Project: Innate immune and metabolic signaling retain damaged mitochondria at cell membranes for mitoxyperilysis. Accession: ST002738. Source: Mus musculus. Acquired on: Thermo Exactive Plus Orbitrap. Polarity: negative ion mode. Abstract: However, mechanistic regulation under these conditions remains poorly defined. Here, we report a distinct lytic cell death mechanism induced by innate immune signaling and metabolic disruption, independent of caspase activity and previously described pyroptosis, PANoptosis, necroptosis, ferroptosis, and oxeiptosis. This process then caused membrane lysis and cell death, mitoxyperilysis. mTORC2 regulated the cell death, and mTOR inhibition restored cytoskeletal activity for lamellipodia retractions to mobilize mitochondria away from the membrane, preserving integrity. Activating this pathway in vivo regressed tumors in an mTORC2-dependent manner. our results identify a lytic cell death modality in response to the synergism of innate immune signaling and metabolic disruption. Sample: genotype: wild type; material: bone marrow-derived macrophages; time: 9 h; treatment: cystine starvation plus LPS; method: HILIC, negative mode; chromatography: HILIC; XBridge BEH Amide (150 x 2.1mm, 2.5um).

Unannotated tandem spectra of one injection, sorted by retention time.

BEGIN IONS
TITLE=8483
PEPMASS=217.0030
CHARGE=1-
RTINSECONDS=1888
217.0032 103
174.9926 442
59.0133 999
END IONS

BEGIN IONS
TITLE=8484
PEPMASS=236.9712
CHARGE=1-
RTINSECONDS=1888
194.9818 404
177.9580 69
176.9713 79
133.9682 97
59.0133 999
END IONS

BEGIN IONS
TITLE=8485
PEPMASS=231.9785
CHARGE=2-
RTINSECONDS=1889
187.9888 88
59.0133 999
END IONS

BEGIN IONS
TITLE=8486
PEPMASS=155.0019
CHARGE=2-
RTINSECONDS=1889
162.8632 275
139.8921 270
139.5732 258
126.0740 249
111.9258 266
111.4282 254
111.0815 224
105.5150 230
105.0310 241
95.0503 287
91.6328 999
83.3241 256
79.9852 225
78.9589 221
70.5853 227
69.5667 206
66.8302 232
63.0196 222
59.0132 414
58.4362 238
57.4233 200
57.2384 178
51.8587 219
51.2443 224
END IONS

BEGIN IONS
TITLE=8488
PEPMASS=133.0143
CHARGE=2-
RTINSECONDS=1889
133.0144 399
115.0037 999
89.0243 45
72.9927 101
71.0135 358
59.0132 52
END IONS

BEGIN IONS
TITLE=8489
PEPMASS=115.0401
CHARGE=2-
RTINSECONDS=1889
115.0401 537
97.0294 145
71.0499 999
71.0134 124
59.0132 129
END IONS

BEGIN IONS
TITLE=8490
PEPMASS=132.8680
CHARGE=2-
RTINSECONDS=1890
132.8680 999
115.0037 688
89.0242 80
72.9927 96
71.0135 321
END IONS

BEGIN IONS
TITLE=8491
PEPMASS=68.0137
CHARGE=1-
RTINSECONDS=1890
68.0138 999
65.9980 26
50.0030 553
END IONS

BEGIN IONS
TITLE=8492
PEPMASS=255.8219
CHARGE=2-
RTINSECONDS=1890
219.8456 999
END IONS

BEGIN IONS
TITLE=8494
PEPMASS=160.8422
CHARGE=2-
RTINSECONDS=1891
160.9143 10
160.8926 12
160.8422 999
END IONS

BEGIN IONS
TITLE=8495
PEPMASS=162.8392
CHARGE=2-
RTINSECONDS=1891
162.8393 999
119.0502 5
END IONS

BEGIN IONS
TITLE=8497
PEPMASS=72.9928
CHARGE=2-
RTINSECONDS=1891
72.9927 999
70.2225 10
69.5943 11
69.3334 9
64.9862 9
64.9596 12
54.2068 9
END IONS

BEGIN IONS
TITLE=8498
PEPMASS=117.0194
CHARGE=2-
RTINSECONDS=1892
117.0194 271
99.0088 111
73.0291 999
END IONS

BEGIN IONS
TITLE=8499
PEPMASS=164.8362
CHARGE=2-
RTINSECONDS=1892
164.8362 999
121.0297 6
93.0345 6
END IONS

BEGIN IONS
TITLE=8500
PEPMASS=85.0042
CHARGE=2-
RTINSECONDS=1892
100.7957 18
98.0033 15
85.0041 999
78.1741 16
75.9780 13
74.2338 19
71.9867 14
69.3403 15
68.2924 14
64.8903 18
61.4810 13
60.0965 15
57.9928 101
52.1703 15
END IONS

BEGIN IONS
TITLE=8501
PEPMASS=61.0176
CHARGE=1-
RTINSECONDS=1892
61.0176 999
60.9926 31
60.9881 68
END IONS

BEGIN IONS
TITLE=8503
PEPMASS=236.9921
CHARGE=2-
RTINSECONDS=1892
194.9818 428
177.9581 68
176.9710 88
133.9683 87
59.0133 999
END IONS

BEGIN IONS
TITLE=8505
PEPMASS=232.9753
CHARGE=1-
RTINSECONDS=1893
188.9857 58
59.0133 999
END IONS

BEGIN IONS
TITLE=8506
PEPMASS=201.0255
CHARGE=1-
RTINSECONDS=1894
201.0257 76
157.0357 78
59.0133 999
END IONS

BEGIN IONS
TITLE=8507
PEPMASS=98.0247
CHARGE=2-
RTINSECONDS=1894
106.4963 8
98.0247 999
85.6122 8
70.0295 8
68.8009 8
68.2501 7
67.1084 8
65.7910 7
62.4595 7
59.9914 7
56.1380 7
53.6060 6
51.2398 6
50.0399 6
END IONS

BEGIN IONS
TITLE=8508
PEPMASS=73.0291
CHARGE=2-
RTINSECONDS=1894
87.5933 13
82.4034 12
77.2803 11
73.0291 999
71.2412 10
70.0619 10
65.9175 11
58.2604 10
END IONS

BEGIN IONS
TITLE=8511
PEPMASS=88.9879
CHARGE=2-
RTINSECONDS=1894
107.4313 79
93.3396 64
88.9879 165
83.6296 62
77.8738 58
72.4608 58
71.6484 61
63.8740 61
60.9926 460
59.0133 999
58.8370 55
END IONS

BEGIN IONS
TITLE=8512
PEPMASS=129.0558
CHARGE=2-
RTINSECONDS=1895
134.3010 48
132.9336 47
132.2637 44
129.0558 999
125.8821 46
119.9859 48
118.4296 43
117.1801 39
111.0451 254
100.9884 42
99.1977 41
96.1709 47
85.0658 396
85.0292 88
83.0500 96
77.9065 38
73.0291 45
59.0132 538
58.6495 34
58.4761 33
57.9438 40
57.0340 308
56.9449 36
54.7097 33
52.4619 38
51.4504 30
END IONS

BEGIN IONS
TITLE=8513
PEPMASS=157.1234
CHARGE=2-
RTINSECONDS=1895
157.1235 999
139.0764 91
138.0201 17
115.4524 15
114.9887 108
113.0973 77
113.0609 26
111.0815 16
99.9635 14
97.0658 71
92.1995 15
91.6341 27
91.6315 14
84.3293 14
75.0084 41
65.2552 15
59.0133 137
57.0339 15
END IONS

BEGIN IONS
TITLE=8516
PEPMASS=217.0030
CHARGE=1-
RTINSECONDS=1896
217.0031 87
174.9926 452
59.0133 999
END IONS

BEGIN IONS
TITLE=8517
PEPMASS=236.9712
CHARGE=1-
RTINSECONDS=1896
194.9818 403
177.9581 63
176.9712 76
133.9682 92
59.0133 999
END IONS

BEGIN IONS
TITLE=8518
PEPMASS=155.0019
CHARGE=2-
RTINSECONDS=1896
168.9162 504
168.4321 508
158.1593 608
141.9378 509
135.9097 571
124.3831 522
123.0972 603
113.0609 999
111.0816 947
109.6041 549
101.3468 557
99.6599 522
95.8112 535
78.9586 463
72.2131 527
70.7018 480
63.6394 462
58.6431 446
58.1392 513
END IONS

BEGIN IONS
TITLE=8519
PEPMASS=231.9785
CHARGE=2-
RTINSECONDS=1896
187.9888 71
59.0133 999
END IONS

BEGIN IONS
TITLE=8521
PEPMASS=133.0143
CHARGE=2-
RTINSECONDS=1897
133.0143 472
115.0037 999
89.0242 78
75.0084 42
72.9927 97
71.0135 423
END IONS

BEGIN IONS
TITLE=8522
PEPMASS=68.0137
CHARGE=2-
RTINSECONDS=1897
68.0137 999
65.9981 33
50.0029 612
END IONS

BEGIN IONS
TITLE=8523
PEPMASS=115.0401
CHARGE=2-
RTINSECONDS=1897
115.0401 439
97.0295 112
73.0404 42
71.0498 999
71.0134 115
59.0132 169
END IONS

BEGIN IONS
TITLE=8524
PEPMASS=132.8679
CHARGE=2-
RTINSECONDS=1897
132.8679 999
115.0037 948
89.0242 60
72.9927 90
71.0135 369
END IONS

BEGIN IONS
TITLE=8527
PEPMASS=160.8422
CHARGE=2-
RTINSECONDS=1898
160.9143 9
160.8926 16
160.8422 999
END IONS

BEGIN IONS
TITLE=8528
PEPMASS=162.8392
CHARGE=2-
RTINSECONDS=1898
162.8393 999
119.0503 6
END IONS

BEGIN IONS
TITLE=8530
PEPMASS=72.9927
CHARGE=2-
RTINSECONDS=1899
89.3360 10
76.7840 11
72.9927 999
71.2389 10
71.1022 12
68.7608 12
65.9205 9
65.2191 9
58.7193 10
58.3763 10
55.2566 11
54.5992 10
53.8297 9
END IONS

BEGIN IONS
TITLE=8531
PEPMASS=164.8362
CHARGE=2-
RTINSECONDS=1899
164.8362 999
122.8940 5
END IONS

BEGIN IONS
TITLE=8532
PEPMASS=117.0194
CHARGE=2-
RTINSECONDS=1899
117.0194 271
99.0087 96
73.0291 999
END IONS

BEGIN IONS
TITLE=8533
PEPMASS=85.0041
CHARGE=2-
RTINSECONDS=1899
104.1786 14
101.0369 13
96.7907 13
95.7827 13
85.0042 999
80.4012 13
77.3735 13
76.2428 13
75.6374 13
68.0903 14
59.0133 14
57.9929 82
END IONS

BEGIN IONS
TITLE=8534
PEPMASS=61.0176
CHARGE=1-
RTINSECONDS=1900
61.0176 999
60.9926 29
60.9881 66
END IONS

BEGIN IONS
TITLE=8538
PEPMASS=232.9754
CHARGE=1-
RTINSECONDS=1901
188.9857 61
59.0133 999
END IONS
